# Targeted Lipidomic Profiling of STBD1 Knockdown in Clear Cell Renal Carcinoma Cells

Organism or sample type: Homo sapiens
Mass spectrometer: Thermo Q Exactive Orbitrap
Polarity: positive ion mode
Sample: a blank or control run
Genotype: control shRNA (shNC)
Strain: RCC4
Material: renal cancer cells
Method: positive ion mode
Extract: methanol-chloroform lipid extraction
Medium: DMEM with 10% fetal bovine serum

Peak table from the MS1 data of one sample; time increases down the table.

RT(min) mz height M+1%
0.75 258.1100 2.2e7 8
0.75 365.1055 2.0e6 -
0.75 332.0963 1.1e6 -
0.77 210.1336 1.2e7 -
0.77 204.1231 3.4e6 9
0.77 202.1802 2.7e6 11
0.77 232.1542 1.6e6 -
0.77 485.3586 7.6e5 27
0.80 280.0920 1.5e7 10
0.80 210.0501 6.7e6 -
0.80 232.1155 4.8e6 -
0.80 226.9513 3.5e6 -
0.80 312.0405 2.4e6 -
0.80 346.0250 1.6e6 -
0.80 216.9226 1.5e6 -
0.80 352.2318 1.5e6 -
0.80 226.0449 1.5e6 -
0.80 313.0519 1.5e6 -
0.80 249.0609 1.3e6 -
0.80 231.1202 1.0e6 -
0.80 352.8975 7.6e5 -
0.80 362.9261 7.5e5 -
0.80 214.0061 7.0e5 -
0.80 217.1046 6.7e5 -
0.82 245.1358 3.0e6 -
0.82 321.1308 2.1e6 -
0.82 307.0438 1.3e6 -
0.82 201.1097 1.1e6 -
0.82 242.9254 7.0e5 -
0.84 262.2375 1.8e7 -
0.84 296.0659 5.8e6 -
0.84 306.2637 5.4e6 -
0.84 259.1515 3.4e6 -
0.84 337.1046 3.1e6 -
0.84 261.1098 7.6e5 -
0.87 334.2950 3.2e6 -
0.89 246.2426 5.5e7 15
0.89 290.2688 1.4e7 19
0.94 453.1674 5.4e8 27
0.94 376.2592 1.1e7 -
0.94 496.5760 3.3e6 -
0.94 382.7176 3.0e6 -
0.94 454.3120 2.8e6 -
0.94 452.0287 2.7e6 -
0.95 281.1382 6.1e7 18
0.95 502.3164 5.0e7 35
0.95 867.3719 2.9e7 48
0.95 295.1176 2.3e7 -
0.95 477.3800 1.8e7 26
0.95 381.8319 7.5e6 -
0.95 414.2127 7.1e6 -
0.95 393.2860 6.0e6 -
0.95 463.3642 4.5e6 -
0.95 279.1226 3.1e6 -
0.95 460.2527 3.0e6 -
0.97 415.2114 1.5e9 28
0.97 432.2381 2.3e8 28
0.97 846.4426 2.4e7 49
0.97 488.3009 1.5e7 35
0.97 399.1721 3.4e6 -
1.00 516.3321 2.8e7 -
1.00 397.2010 2.7e7 26
1.00 437.1934 2.6e7 30
1.00 458.2537 4.5e6 -
1.00 277.1069 3.4e6 -
1.00 263.1275 2.4e6 -
1.00 518.3385 2.3e6 -
1.02 475.2883 7.2e6 -
1.02 274.2739 3.7e8 18
1.02 318.3002 1.1e8 19
1.02 362.3263 2.5e7 26
1.02 701.0120 4.9e6 -
1.02 296.1209 4.4e6 -
1.02 406.3525 3.9e6 -
1.02 851.3969 3.7e6 -
1.02 340.2822 2.0e6 -
1.04 446.2536 1.5e7 25
1.04 517.3354 9.9e6 -
1.04 785.9914 1.8e6 -
1.04 564.1938 1.2e6 -
1.06 474.2851 2.0e7 -
1.06 460.2692 1.8e7 30
1.06 644.4522 7.2e6 47
1.07 459.2486 1.1e7 -
1.07 473.2651 2.6e6 -
1.07 256.1468 1.6e6 -
1.07 294.3975 1.6e6 -
1.07 384.3086 1.4e6 -
1.10 230.2477 1.3e7 13
1.10 493.3746 8.2e5 -
1.10 614.4409 8.1e5 -
1.12 290.2688 1.1e7 20
1.12 214.2528 2.8e6 -
1.12 288.2895 1.1e6 -
1.17 304.2997 5.4e6 23
1.17 256.2632 5.1e6 18
1.19 272.2582 7.0e6 15
1.19 254.2476 1.3e6 -
1.19 434.3840 8.5e5 25
1.25 390.3575 7.5e6 22
1.25 368.3134 2.6e6 18
1.25 412.3396 2.0e6 23
1.25 290.2839 7.1e5 -
1.27 302.3052 1.4e8 20
1.27 346.3314 3.4e7 21
1.27 324.2872 6.6e5 18
1.29 302.3195 7.6e5 -
1.32 314.3415 7.5e5 17
1.35 258.2790 5.6e6 20
1.37 318.3001 2.7e6 19
1.37 242.2840 1.1e6 19
1.42 332.3310 1.5e6 28
1.51 354.3366 2.5e6 24
1.51 300.2897 1.9e6 20
1.51 284.2947 9.8e5 19
1.64 418.3890 2.5e6 26
1.64 396.3448 1.1e6 22
1.67 374.3628 1.1e7 24
1.67 658.5101 6.6e5 40
1.69 330.3365 5.1e7 22
1.69 614.4839 8.4e5 33
1.72 342.3729 1.7e6 23
1.72 570.4578 1.0e6 35
1.74 444.4047 1.5e6 29
1.77 400.3784 7.4e6 27
1.77 526.4315 1.0e6 24
1.77 422.3604 7.6e5 21
1.80 356.3521 3.2e7 24
1.80 496.3398 2.8e6 26
1.80 286.3103 2.5e6 17
1.80 482.4053 7.9e5 34
1.80 400.3425 7.7e5 24
1.82 531.2741 9.2e6 37
1.82 548.3009 1.6e6 39
1.82 397.2009 8.5e5 24
1.82 316.3090 7.3e5 31
1.82 604.3635 7.0e5 43
1.82 590.3490 6.7e5 38
1.85 529.3996 4.4e7 28
1.85 528.3935 2.9e6 -
1.85 567.3555 2.5e6 34
1.85 618.3793 2.1e6 33
1.85 632.3949 1.5e6 46
1.85 522.3557 1.5e6 30
1.88 551.3814 9.0e6 30
1.88 346.3316 9.5e5 23
1.88 1079.7738 8.3e5 50
1.88 550.3752 6.5e5 -
1.90 465.4530 6.9e5 26
1.90 312.3260 6.3e5 22
1.93 487.3526 3.2e6 25
1.93 376.3186 6.2e5 35
1.96 659.2876 1.1e6 35
1.96 352.3210 6.2e5 27
1.98 637.3060 3.7e6 38
1.98 654.3325 3.0e6 38
1.98 675.2617 9.1e5 37
1.98 738.4263 7.2e5 43
2.06 328.3212 7.6e5 22
2.31 402.3945 2.5e6 28
2.36 358.3681 1.2e7 24
2.52 524.3720 1.7e6 30
2.58 376.3190 8.1e5 25
2.69 270.3158 6.9e5 20
2.89 408.3087 3.3e6 22
2.89 228.1959 1.9e6 14
2.89 250.1778 1.1e6 15
2.91 424.2826 1.1e6 23
3.16 228.1959 1.3e6 13
3.16 408.3088 1.1e6 25
3.16 250.1778 7.1e5 17
3.18 413.3240 1.4e6 22
4.08 558.4377 8.6e5 43
4.16 485.5045 1.8e6 33
4.16 786.4799 6.7e5 62
4.18 716.4014 1.9e6 52
4.32 413.2664 3.3e6 27
4.45 456.4415 3.2e6 32
4.78 621.3107 9.5e6 35
4.78 722.4309 5.9e6 42
4.78 643.2924 5.6e6 36
4.78 638.3372 3.9e6 37
4.78 708.4153 2.5e6 40
4.78 659.2663 1.4e6 36
4.78 665.3481 9.6e5 19
4.78 680.3852 8.1e5 28
4.78 652.3527 8.0e5 37
4.78 684.3191 6.8e5 35
4.78 666.3718 6.3e5 55
4.94 473.3184 3.2e6 33
4.94 574.4390 1.6e6 38
4.94 495.3001 8.0e5 31
4.94 560.4233 7.5e5 36
5.53 675.6768 8.1e5 47
5.56 338.3418 7.1e6 24
5.66 513.5362 1.5e6 35
5.85 484.4730 4.1e6 32
6.05 484.4729 3.0e6 33
6.05 670.4684 9.3e5 44
6.48 675.4229 8.0e5 46
